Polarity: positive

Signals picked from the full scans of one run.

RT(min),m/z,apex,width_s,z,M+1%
6.24,148.973,5.1e0,5,-,-
6.26,241.886,1.4e1,5,-,-
6.27,102.091,7.1e0,3,-,-
6.27,100.513,1.3e1,7,-,-
6.29,145.922,1.3e1,6,-,-
6.31,112.958,9.1e0,7,-,-
6.32,184.990,2.3e1,8,-,-
6.32,111.521,1.6e1,6,-,-
6.32,149.964,1.1e1,5,-,-
6.32,111.979,1.0e1,4,-,-
6.35,139.988,9.0e0,4,-,-
6.38,442.266,1.3e1,3,-,-
6.38,176.973,7.1e0,4,-,-
6.39,145.943,1.3e1,3,-,-
6.39,109.020,5.1e0,6,-,-
6.40,147.966,1.1e1,4,-,-
6.41,102.530,3.0e0,4,-,-
6.42,547.247,2.1e1,6,-,-
6.43,128.951,4.3e1,9,-,-
6.43,101.082,5.1e0,3,-,-
6.44,110.520,1.0e1,2,-,-
6.44,151.965,7.7e0,6,-,-
6.45,141.962,5.3e1,6,-,-
6.45,113.966,4.6e1,13,-,-
6.45,112.513,9.1e0,11,-,-
6.45,119.044,3.0e0,3,-,-
6.46,145.926,1.3e1,3,-,-
6.46,139.984,8.6e0,4,-,-
6.48,112.017,5.6e1,27,-,-
6.48,419.072,1.7e1,5,-,-
6.48,111.518,1.5e1,9,-,-
6.49,114.967,9.1e0,4,-,-
6.50,145.938,1.7e1,9,-,-
6.51,158.003,3.6e1,3,-,-
6.51,156.972,2.2e1,4,-,-
6.51,147.046,5.1e0,3,-,-
6.52,176.965,8.1e0,4,-,-
6.52,258.914,6.1e0,3,-,-
6.53,102.035,9.1e0,2,-,-
6.54,149.952,1.4e1,2,-,-
